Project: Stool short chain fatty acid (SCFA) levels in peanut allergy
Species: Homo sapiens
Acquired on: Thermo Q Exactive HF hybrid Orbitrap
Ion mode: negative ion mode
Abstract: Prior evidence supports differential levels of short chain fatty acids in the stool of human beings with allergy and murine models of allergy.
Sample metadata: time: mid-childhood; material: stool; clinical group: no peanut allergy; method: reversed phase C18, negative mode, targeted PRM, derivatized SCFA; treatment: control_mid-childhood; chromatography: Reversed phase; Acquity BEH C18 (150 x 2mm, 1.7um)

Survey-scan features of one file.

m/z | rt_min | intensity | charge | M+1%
208.837 | 4.38 | 6.8e3 | - | -
284.925 | 4.38 | 6.6e3 | - | -
249.935 | 4.39 | 1.2e4 | - | -
186.892 | 4.39 | 8.6e3 | - | -
224.883 | 4.39 | 8.5e3 | - | -
284.886 | 4.39 | 7.0e3 | - | -
186.113 | 4.39 | 6.8e3 | - | -
204.966 | 4.40 | 9.0e3 | - | -
186.887 | 4.40 | 7.8e3 | - | -
342.843 | 4.40 | 7.4e3 | - | -
265.031 | 4.40 | 1.5e4 | - | -
171.831 | 4.41 | 1.2e4 | - | -
321.912 | 4.41 | 8.1e3 | - | -
191.931 | 4.41 | 8.0e3 | - | -
266.882 | 4.41 | 7.7e3 | - | -
341.089 | 4.41 | 9.2e3 | - | -
185.006 | 4.41 | 9.1e3 | - | -
324.943 | 4.41 | 8.7e3 | - | -
395.909 | 4.41 | 7.5e3 | - | -
185.042 | 4.41 | 1.2e4 | - | -
222.886 | 4.41 | 1.1e4 | - | -
393.850 | 4.41 | 9.3e3 | - | -
173.118 | 4.41 | 8.3e3 | - | -
172.982 | 4.41 | 8.3e3 | - | -
159.981 | 4.41 | 7.7e3 | - | -
438.874 | 4.41 | 6.0e3 | - | -
168.948 | 4.42 | 8.2e3 | - | -
201.932 | 4.42 | 7.7e3 | - | -
201.076 | 4.42 | 7.0e3 | - | -
223.918 | 4.43 | 6.9e3 | - | -
285.171 | 4.43 | 6.7e3 | - | -
192.890 | 4.43 | 9.5e3 | - | -
219.931 | 4.44 | 1.3e4 | - | -
156.987 | 4.44 | 8.1e3 | - | -
300.919 | 4.44 | 7.1e3 | - | -
200.880 | 4.44 | 6.9e3 | - | -
496.232 | 4.44 | 1.7e4 | - | -
319.984 | 4.44 | 1.1e4 | - | -
181.016 | 4.44 | 8.9e3 | - | -
246.923 | 4.44 | 8.0e3 | - | -
235.990 | 4.45 | 1.9e4 | - | -
174.996 | 4.45 | 1.5e4 | - | -
298.942 | 4.45 | 1.0e4 | - | -
249.905 | 4.45 | 8.6e3 | - | -
387.834 | 4.45 | 7.6e3 | - | -
373.905 | 4.45 | 6.8e3 | - | -
388.874 | 4.45 | 6.2e3 | - | -
171.831 | 4.45 | 1.5e4 | - | -
207.918 | 4.45 | 1.5e4 | - | -
168.835 | 4.45 | 1.1e4 | - | -
171.940 | 4.45 | 8.1e3 | - | -
168.919 | 4.45 | 6.9e3 | - | -
367.907 | 4.46 | 7.1e3 | - | -
286.970 | 4.46 | 1.1e4 | - | -
294.885 | 4.46 | 7.3e3 | - | -
334.870 | 4.46 | 6.5e3 | - | -
319.888 | 4.46 | 5.9e3 | - | -
325.906 | 4.47 | 8.1e3 | - | -
482.812 | 4.47 | 6.7e3 | - | -
266.882 | 4.47 | 6.4e3 | - | -
216.013 | 4.47 | 1.3e4 | - | -
304.918 | 4.47 | 9.2e3 | - | -
180.041 | 4.47 | 7.2e3 | - | -
171.831 | 4.48 | 1.4e4 | - | -
172.829 | 4.48 | 7.9e3 | - | -
150.933 | 4.48 | 5.6e3 | - | -
292.987 | 4.48 | 1.3e4 | - | -
292.870 | 4.48 | 7.2e3 | - | -
272.880 | 4.48 | 7.0e3 | - | -
433.837 | 4.48 | 6.9e3 | - | -
317.892 | 4.48 | 6.8e3 | - | -
210.937 | 4.48 | 6.6e3 | - | -
200.986 | 4.49 | 9.8e3 | - | -
273.885 | 4.49 | 5.8e3 | - | -
214.033 | 4.49 | 5.8e3 | - | -
345.902 | 4.49 | 8.2e3 | - | -
218.934 | 4.49 | 7.0e3 | - | -
310.887 | 4.49 | 6.7e3 | - | -
199.058 | 4.50 | 2.0e4 | - | -
160.914 | 4.50 | 1.2e4 | - | -
172.929 | 4.50 | 7.7e3 | - | -
369.922 | 4.50 | 7.5e3 | - | -
284.925 | 4.50 | 7.4e3 | - | -
194.927 | 4.50 | 6.9e3 | - | -
154.014 | 4.50 | 6.1e3 | - | -
266.873 | 4.50 | 9.1e3 | - | -
168.948 | 4.50 | 7.3e3 | - | -
244.985 | 4.50 | 7.2e3 | - | -
189.888 | 4.50 | 7.0e3 | - | -
423.843 | 4.50 | 6.8e3 | - | -
223.918 | 4.50 | 6.8e3 | - | -
226.900 | 4.50 | 1.1e4 | - | -
314.851 | 4.50 | 1.0e4 | - | -
265.928 | 4.50 | 9.9e3 | - | -
191.929 | 4.50 | 9.0e3 | - | -
359.862 | 4.51 | 6.4e3 | - | -
332.932 | 4.51 | 7.6e3 | - | -
202.960 | 4.51 | 5.8e3 | - | -
235.861 | 4.52 | 1.7e4 | - | -
458.862 | 4.52 | 7.8e3 | - | -
367.907 | 4.52 | 7.4e3 | - | -
186.113 | 4.52 | 6.5e3 | - | -
393.850 | 4.52 | 6.4e3 | - | -
173.118 | 4.52 | 6.1e3 | - | -
163.039 | 4.52 | 5.9e3 | - | -
294.885 | 4.52 | 7.7e3 | - | -
216.889 | 4.52 | 6.0e3 | - | -
157.086 | 4.52 | 5.9e3 | - | -
171.102 | 4.53 | 8.1e3 | - | -
228.994 | 4.53 | 7.8e3 | - | -
426.073 | 4.53 | 7.8e3 | - | -
172.982 | 4.53 | 7.7e3 | - | -
292.870 | 4.53 | 6.5e3 | - | -
266.910 | 4.53 | 6.5e3 | - | -
156.987 | 4.53 | 6.3e3 | - | -
391.888 | 4.53 | 8.2e3 | - | -
220.924 | 4.53 | 7.8e3 | - | -
354.896 | 4.53 | 6.8e3 | - | -
171.831 | 4.54 | 1.6e4 | - | -
259.014 | 4.54 | 1.0e4 | - | -
168.948 | 4.54 | 7.7e3 | - | -
201.076 | 4.54 | 6.9e3 | - | -
256.895 | 4.54 | 1.2e4 | - | -
299.828 | 4.54 | 7.8e3 | - | -
386.863 | 4.54 | 7.3e3 | - | -
278.853 | 4.54 | 5.9e3 | - | -
335.896 | 4.54 | 5.6e3 | - | -
200.129 | 4.55 | 9.6e3 | - | -
186.912 | 4.55 | 6.9e3 | - | -
191.931 | 4.56 | 9.1e3 | - | -
320.871 | 4.56 | 7.5e3 | - | -
166.926 | 4.56 | 7.2e3 | - | -
235.863 | 4.56 | 1.6e4 | - | -
180.929 | 4.56 | 1.1e4 | - | -
190.014 | 4.56 | 9.8e3 | - | -
186.939 | 4.56 | 9.8e3 | - | -
192.890 | 4.56 | 7.2e3 | - | -
183.027 | 4.57 | 1.4e4 | - | -
181.015 | 4.57 | 9.5e3 | - | -
172.929 | 4.57 | 8.8e3 | - | -
173.118 | 4.57 | 7.1e3 | - | -
393.850 | 4.57 | 6.9e3 | - | -
244.899 | 4.57 | 6.4e3 | - | -
282.880 | 4.57 | 6.0e3 | - | -
247.885 | 4.57 | 5.7e3 | - | -
176.900 | 4.58 | 6.7e3 | - | -
325.907 | 4.58 | 6.0e3 | - | -
268.921 | 4.58 | 7.5e3 | - | -
168.919 | 4.58 | 6.9e3 | - | -
306.859 | 4.58 | 5.9e3 | - | -
240.903 | 4.58 | 5.9e3 | - | -
293.061 | 4.59 | 1.3e4 | - | -
179.980 | 4.59 | 7.5e3 | - | -
235.962 | 4.59 | 7.5e3 | - | -
365.849 | 4.59 | 6.1e3 | - | -
254.906 | 4.59 | 6.1e3 | - | -
173.828 | 4.59 | 5.7e3 | - | -
154.995 | 4.59 | 1.7e4 | - | -
229.937 | 4.59 | 5.8e3 | - | -
246.923 | 4.59 | 5.7e3 | - | -
194.927 | 4.59 | 5.4e3 | - | -
171.831 | 4.60 | 1.1e4 | - | -
259.909 | 4.60 | 7.8e3 | - | -
256.921 | 4.60 | 7.1e3 | - | -
266.910 | 4.60 | 6.4e3 | - | -
283.954 | 4.60 | 6.1e3 | - | -
218.934 | 4.60 | 6.0e3 | - | -
400.909 | 4.60 | 5.5e3 | - | -
194.988 | 4.60 | 5.3e3 | - | -
234.934 | 4.60 | 8.7e3 | - | -
201.932 | 4.60 | 8.0e3 | - | -
489.871 | 4.60 | 6.9e3 | - | -
244.985 | 4.60 | 9.6e3 | - | -
283.929 | 4.60 | 8.8e3 | - | -
171.831 | 4.61 | 1.1e4 | - | -
292.870 | 4.61 | 7.6e3 | - | -
168.948 | 4.61 | 7.5e3 | - | -
159.859 | 4.62 | 7.3e3 | - | -
216.889 | 4.62 | 7.1e3 | - | -
354.896 | 4.62 | 6.8e3 | - | -
284.886 | 4.62 | 6.5e3 | - | -
388.874 | 4.62 | 6.3e3 | - | -
276.922 | 4.63 | 7.1e3 | - | -
288.953 | 4.63 | 6.8e3 | - | -
306.859 | 4.63 | 6.4e3 | - | -
277.914 | 4.63 | 5.8e3 | - | -
289.890 | 4.63 | 5.7e3 | - | -
180.812 | 4.63 | 4.8e3 | - | -
154.014 | 4.63 | 5.0e3 | - | -
272.880 | 4.64 | 8.2e3 | - | -
226.897 | 4.64 | 6.1e3 | - | -
227.912 | 4.64 | 5.3e3 | - | -
353.857 | 4.64 | 8.3e3 | - | -
344.822 | 4.64 | 6.2e3 | - | -
356.924 | 4.64 | 5.5e3 | - | -
180.923 | 4.65 | 9.2e3 | - | -
384.894 | 4.65 | 7.2e3 | - | -
243.956 | 4.65 | 6.1e3 | - | -
160.914 | 4.65 | 1.2e4 | - | -
398.887 | 4.65 | 8.0e3 | - | -
